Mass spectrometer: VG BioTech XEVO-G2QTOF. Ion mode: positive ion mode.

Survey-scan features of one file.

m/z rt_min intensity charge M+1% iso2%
374.219 4.54 5.2e2 - - -
577.291 4.54 5.0e2 - - -
739.350 4.54 3.8e2 1 48 -
109.102 4.54 3.3e2 - - -
215.109 4.54 2.4e2 - - -
413.181 4.54 2.2e2 - - -
395.204 4.54 2.1e2 - - -
205.123 4.54 1.8e2 - - -
202.951 4.54 1.5e2 - - -
485.258 4.54 1.3e2 - - -
375.230 4.55 2.8e2 - - -
90.505 4.55 1.6e2 - - -
183.137 4.55 1.5e2 - - -
607.271 4.56 3.2e2 - - -
569.244 4.56 2.7e2 - - -
186.959 4.56 2.6e2 - - -
810.348 4.56 2.5e2 - - -
177.060 4.56 2.4e2 - - -
453.261 4.56 2.2e2 - - -
469.254 4.56 2.1e2 - - -
165.128 4.56 2.1e2 - - -
207.140 4.56 1.6e2 - - -
177.054 4.57 5.1e2 - - -
374.234 4.57 3.1e2 - - -
713.276 4.57 3.0e2 - - -
153.128 4.57 2.6e2 - - -
225.147 4.57 1.9e2 - - -
123.115 4.57 1.5e2 - - -
143.069 4.57 1.3e2 - - -
155.106 4.58 1.8e2 - - -
552.231 4.59 2.8e2 - - -
265.182 4.59 1.3e2 - - -
433.239 4.62 3.6e2 - - -
208.120 4.62 2.6e2 - - -
217.123 4.62 2.4e2 - - -
565.206 4.62 2.0e2 - - -
182.985 4.62 1.8e2 - - -
99.082 4.62 1.3e2 - - -
451.246 4.63 3.2e2 - - -
583.231 4.63 3.1e2 - - -
125.096 4.63 2.6e2 - - -
236.142 4.63 2.4e2 - - -
125.058 4.63 2.3e2 - - -
413.192 4.63 1.4e2 - - -
451.242 4.65 2.8e2 - - -
425.308 4.65 2.6e2 - - -
568.242 4.65 2.5e2 - - -
127.037 4.65 2.1e2 - - -
171.992 4.65 1.9e2 - - -
251.123 4.65 1.3e2 - - -
794.352 4.66 2.0e2 - - -
441.212 4.67 2.5e2 - - -
398.175 4.67 2.1e2 - - -
851.285 4.67 1.4e2 - - -
576.308 4.68 5.0e2 - - -
158.000 4.68 4.1e2 - - -
207.065 4.68 2.3e2 - - -
130.007 4.68 3.2e2 - - -
316.215 4.69 3.0e2 - - -
253.144 4.69 2.8e2 - - -
309.226 4.69 2.2e2 - - -
405.279 4.70 4.6e2 - - -
185.080 4.70 3.1e2 - - -
309.211 4.70 2.8e2 - - -
435.157 4.70 1.7e2 - - -
436.261 4.70 1.4e2 - - -
143.071 4.71 4.0e2 - - -
345.243 4.71 3.9e2 - - -
409.166 4.71 3.7e2 - - -
139.072 4.71 2.1e2 - - -
740.333 4.71 2.0e2 - - -
139.077 4.71 1.9e2 - - -
269.191 4.71 1.7e2 - - -
552.225 4.72 3.8e2 - - -
533.244 4.72 2.5e2 - - -
167.071 4.72 2.4e2 - - -
449.102 4.72 2.3e2 - - -
158.958 4.73 4.4e2 - - -
137.096 4.73 2.1e2 - - -
458.225 4.73 2.0e2 - - -
147.117 4.73 1.9e2 - - -
469.265 4.73 1.4e2 - - -
496.174 4.76 2.8e2 - - -
783.390 4.76 2.2e2 - - -
487.273 4.78 4.3e2 1 31 -
128.950 4.78 2.5e2 - - -
257.191 4.78 2.3e2 - - -
239.180 4.78 1.8e2 - - -
130.963 4.78 1.7e2 - - -
570.238 4.79 5.0e2 - - -
435.248 4.79 3.8e2 - - -
593.296 4.79 3.4e2 - - -
648.214 4.79 2.7e2 - - -
459.278 4.79 2.2e2 - - -
1174.493 4.79 2.1e2 - - -
426.280 4.79 2.1e2 - - -
723.348 4.79 1.9e2 - - -
422.189 4.79 1.7e2 - - -
363.127 4.79 1.6e2 - - -
1173.510 4.80 4.3e2 - - -
123.078 4.80 3.8e2 - - -
285.183 4.80 3.6e2 - - -
141.091 4.80 3.4e2 - - -
170.093 4.80 2.9e2 - - -
604.282 4.80 2.6e2 - - -
299.164 4.80 2.4e2 - - -
125.099 4.80 1.7e2 - - -
125.060 4.80 1.6e2 - - -
95.084 4.80 1.5e2 - - -
737.341 4.81 3.2e2 - - -
531.213 4.81 2.3e2 - - -
197.117 4.81 1.7e2 - - -
239.177 4.81 1.5e2 - - -
435.260 4.82 3.8e2 - - -
339.111 4.82 2.8e2 - - -
574.286 4.84 3.5e2 - - -
987.479 4.84 3.5e2 - - -
502.254 4.84 2.9e2 - - -
143.107 4.84 1.4e2 - - -
421.187 4.85 5.4e2 - - -
495.163 4.85 5.1e2 - - -
205.072 4.85 2.6e2 - - -
537.252 4.85 2.3e2 - - -
721.352 4.85 1.6e2 - - -
621.366 4.86 4.2e2 - - -
195.136 4.86 2.0e2 - - -
574.270 4.86 1.7e2 - - -
137.095 4.86 1.7e2 - - -
739.324 4.86 1.4e2 - - -
423.210 4.90 5.2e2 - - -
481.202 4.90 4.4e2 - - -
381.137 4.90 1.8e2 - - -
621.357 4.90 1.8e2 - - -
487.278 4.90 1.4e2 - - -
590.274 4.92 5.0e2 - - -
549.208 4.92 4.6e2 - - -
585.228 4.92 2.9e2 - - -
339.105 4.92 2.3e2 - - -
163.038 4.92 2.0e2 - - -
287.052 4.92 1.8e2 - - -
449.236 4.92 1.7e2 - - -
469.257 4.94 3.8e2 - - -
467.241 4.94 3.4e2 - - -
586.233 4.94 2.0e2 - - -
509.181 4.94 2.0e2 - - -
485.264 4.94 1.6e2 - - -
143.068 4.94 1.3e2 - - -
504.265 4.95 2.4e2 - - -
413.174 4.95 1.8e2 - - -
567.219 4.96 5.1e2 - - -
636.290 4.96 4.2e2 - - -
327.292 4.96 2.3e2 - - -
407.294 4.96 2.3e2 - - -
548.197 4.96 1.4e2 - - -
421.237 4.96 3.0e2 - - -
525.360 4.96 2.6e2 - - -
552.251 4.96 2.3e2 - - -
637.313 4.97 3.2e2 - - -
267.177 4.97 2.8e2 - - -
147.932 4.97 1.3e2 - - -
553.234 4.98 4.4e2 - - -
406.278 4.98 3.8e2 - - -
367.123 4.98 3.1e2 - - -
454.260 4.98 2.8e2 - - -
460.304 4.98 2.6e2 - - -
328.226 4.98 2.2e2 - - -
167.071 4.98 2.1e2 - - -
531.209 4.98 1.9e2 - - -
127.040 5.02 4.9e2 - - -
645.342 5.02 3.9e2 - - -
569.226 5.02 3.6e2 - - -
455.278 5.02 3.4e2 - - -
109.028 5.02 3.2e2 - - -
112.016 5.02 2.8e2 - - -
128.950 5.02 2.2e2 - - -
251.183 5.02 2.0e2 - - -
223.133 5.02 1.6e2 - - -
553.273 5.02 1.6e2 - - -
185.083 5.02 1.6e2 - - -
139.110 5.02 1.3e2 - - -
90.506 5.02 1.3e2 - - -
553.254 5.04 4.1e2 - - -
457.297 5.04 3.3e2 - - -
158.000 5.04 3.3e2 - - -
439.280 5.04 2.2e2 - - -
550.224 5.04 1.7e2 - - -
409.135 5.04 1.6e2 - - -
421.271 5.04 1.5e2 - - -
513.201 5.04 1.4e2 - - -
435.250 5.05 5.3e2 1 17 -
583.221 5.05 4.4e2 - - -
625.294 5.05 4.0e2 - - -
471.269 5.05 1.9e2 - - -
359.276 5.06 2.2e2 - - -
743.283 5.06 1.6e2 - - -
840.352 5.06 1.5e2 - - -
139.986 5.06 1.5e2 - - -
417.243 5.06 3.7e2 - - -
424.286 5.06 2.9e2 - - -
125.095 5.06 2.2e2 - - -
460.315 5.06 2.0e2 - - -
483.305 5.06 1.9e2 - - -
171.149 5.06 1.8e2 - - -
795.345 5.06 1.7e2 - - -
381.122 5.06 1.4e2 - - -
735.320 5.06 1.4e2 - - -
381.140 5.08 3.9e2 - - -
609.283 5.08 3.8e2 - - -
569.262 5.08 1.8e2 - - -
719.334 5.08 1.8e2 - - -
568.247 5.08 1.3e2 - - -
738.316 5.08 4.9e2 - - -
753.318 5.08 3.8e2 - - -
794.351 5.08 3.1e2 1 53 -
407.261 5.08 2.5e2 - - -
610.297 5.08 1.8e2 - - -
153.125 5.08 1.4e2 - - -
567.217 5.09 4.8e2 - - -
794.368 5.09 2.8e2 - - -
435.264 5.09 2.6e2 - - -
417.230 5.09 2.4e2 - - -
609.158 5.10 1.7e2 - - -
740.346 5.10 1.7e2 - - -
585.229 5.10 1.3e2 - - -
381.131 5.11 4.0e2 - - -
739.321 5.11 3.1e2 - - -
433.237 5.11 1.4e2 - - -
552.236 5.11 3.2e2 - - -
550.214 5.11 2.5e2 - - -
567.225 5.12 5.1e2 - - -
169.978 5.12 3.6e2 - - -
451.254 5.12 2.2e2 - - -
531.194 5.12 1.7e2 - - -
509.187 5.12 1.4e2 - - -
835.318 5.12 1.8e2 - - -
369.122 5.12 1.4e2 - - -
753.326 5.13 4.0e2 - - -
607.156 5.13 1.9e2 - - -
207.063 5.13 1.9e2 - - -
611.238 5.13 1.5e2 - - -
257.190 5.13 1.5e2 - - -
147.929 5.13 1.4e2 - - -
632.202 5.13 1.7e2 - - -
171.147 5.13 1.5e2 - - -
110.020 5.13 2.9e2 - - -
155.106 5.13 1.9e2 - - -
130.970 5.13 1.8e2 - - -
553.248 5.13 2.9e2 - - -
525.370 5.13 2.8e2 - - -
460.312 5.13 1.8e2 - - -
740.349 5.13 1.7e2 - - -
620.372 5.13 1.3e2 - - -
738.316 5.14 2.1e2 - - -
182.984 5.14 1.8e2 - - -
440.290 5.14 1.8e2 - - -
442.307 5.14 1.7e2 - - -
111.521 5.14 1.6e2 - - -
549.234 5.14 1.4e2 - - -
624.288 5.14 1.4e2 - - -
254.154 5.14 4.4e2 - - -
123.079 5.14 1.4e2 - - -
158.003 5.14 5.3e2 - - -
128.951 5.14 3.0e2 - - -
439.291 5.14 2.6e2 - - -
609.169 5.14 1.6e2 - - -
195.064 5.14 1.5e2 - - -
552.252 5.14 1.5e2 - - -
112.018 5.15 4.1e2 - - -
427.320 5.15 2.9e2 - - -
608.297 5.15 2.8e2 - - -
525.356 5.15 2.4e2 - - -
677.284 5.15 2.4e2 1 46 -
184.985 5.15 2.0e2 - - -
575.292 5.15 1.6e2 - - -
153.128 5.15 1.6e2 - - -
698.418 5.15 1.5e2 - - -
195.140 5.15 1.3e2 - - -
551.239 5.15 3.9e2 - - -
457.291 5.15 2.5e2 - - -
237.128 5.15 2.3e2 - - -
163.038 5.15 1.8e2 - - -
130.009 5.15 4.6e2 - - -
459.305 5.15 3.6e2 - - -
471.279 5.15 2.9e2 - - -
626.301 5.15 1.8e2 - - -
171.994 5.15 1.7e2 - - -
141.958 5.15 1.4e2 - - -
443.280 5.18 2.8e2 1 38 -
186.955 5.18 2.4e2 - - -
439.277 5.18 2.3e2 - - -
90.504 5.18 1.8e2 - - -
153.124 5.18 1.8e2 - - -
345.295 5.18 1.3e2 - - -
563.254 5.18 3.4e2 - - -
453.264 5.18 2.8e2 - - -
267.175 5.18 2.7e2 1 27 -
188.959 5.18 2.0e2 - - -
576.301 5.18 3.8e2 - - -
569.246 5.18 2.9e2 - - -
425.292 5.18 1.7e2 - - -
553.251 5.19 2.8e2 - - -
314.138 5.19 2.2e2 - - -
591.151 5.19 1.7e2 - - -
199.983 5.19 1.6e2 - - -
239.182 5.19 1.4e2 - - -
143.073 5.19 1.4e2 - - -
538.255 5.20 1.5e2 - - -
195.065 5.20 1.5e2 - - -
567.216 5.20 3.2e2 - - -
437.270 5.20 2.3e2 - - -
509.179 5.20 2.2e2 - - -
537.256 5.21 2.2e2 - - -
577.300 5.21 1.6e2 - - -
573.275 5.22 3.4e2 - - -
536.225 5.22 2.9e2 - - -
441.302 5.22 1.9e2 - - -
709.246 5.22 1.7e2 - - -
737.326 5.22 1.7e2 - - -
574.269 5.22 1.5e2 - - -
451.262 5.22 1.4e2 - - -
586.227 5.23 2.7e2 - - -
127.039 5.23 2.2e2 - - -
469.264 5.25 3.5e2 - - -
593.258 5.25 2.4e2 - - -
739.359 5.25 1.4e2 - - -
186.957 5.28 2.2e2 - - -
451.241 5.32 4.6e2 - - -
776.350 5.32 3.9e2 1 45 -
568.216 5.32 3.5e2 - - -
225.148 5.32 1.7e2 - - -
550.224 5.32 1.4e2 - - -
469.252 5.33 3.0e2 - - -
609.266 5.33 2.8e2 - - -
128.949 5.33 1.7e2 - - -
527.204 5.33 1.4e2 - - -
531.203 5.34 4.9e2 - - -
284.175 5.34 2.5e2 - - -
207.068 5.34 2.2e2 - - -
591.151 5.34 1.7e2 - - -
485.253 5.35 5.3e2 - - -
487.261 5.35 2.0e2 - - -
577.275 5.35 1.8e2 - - -
472.270 5.36 3.5e2 - - -
547.192 5.36 2.4e2 - - -
169.977 5.36 1.8e2 - - -
299.162 5.36 1.6e2 - - -
434.242 5.36 1.5e2 - - -
397.129 5.38 2.5e2 - - -
130.006 5.38 2.3e2 - - -
155.106 5.38 2.0e2 - - -
342.235 5.38 1.5e2 - - -
342.652 5.39 5.0e2 - - -
267.174 5.39 4.0e2 - - -
329.212 5.39 1.9e2 - - -
151.075 5.40 5.0e2 - - -
490.288 5.40 2.8e2 - - -
141.091 5.40 2.7e2 - - -
406.284 5.40 2.7e2 - - -
454.271 5.40 2.6e2 - - -
784.421 5.41 5.4e2 - - -
422.204 5.41 4.2e2 - - -
112.019 5.41 3.6e2 - - -
463.198 5.41 3.1e2 - - -
255.210 5.41 2.1e2 - - -
421.267 5.41 1.3e2 - - -
501.323 5.45 5.2e2 - - -
188.958 5.45 1.5e2 - - -
177.052 5.47 2.9e2 - - -
339.103 5.49 2.3e2 - - -
171.100 5.49 2.2e2 - - -
169.123 5.49 1.6e2 - - -
311.196 5.51 4.3e2 - - -
425.311 5.51 3.4e2 - - -
265.195 5.51 1.5e2 - - -
523.262 5.51 1.3e2 - - -
432.228 5.53 2.4e2 - - -
524.255 5.58 4.8e2 - - -
1105.497 5.58 4.4e2 - - -
107.085 5.58 3.2e2 - - -
601.232 5.58 1.5e2 - - -
177.056 5.62 2.0e2 - - -
209.150 5.64 2.0e2 - - -
211.170 5.64 1.9e2 - - -
112.018 5.65 2.7e2 - - -
128.952 5.65 1.8e2 - - -
661.395 5.65 1.4e2 - - -
571.184 5.65 1.4e2 - - -
127.038 5.66 2.7e2 - - -
417.243 5.66 2.3e2 - - -
365.135 5.66 2.1e2 - - -
267.171 5.66 2.0e2 - - -
130.965 5.66 1.9e2 - - -
169.046 5.66 1.5e2 - - -
576.297 5.67 5.3e2 - - -
585.234 5.67 3.2e2 - - -
187.062 5.67 3.0e2 - - -
145.048 5.67 2.2e2 - - -
593.301 5.67 1.7e2 - - -
553.249 5.70 3.8e2 - - -
158.003 5.70 3.1e2 - - -
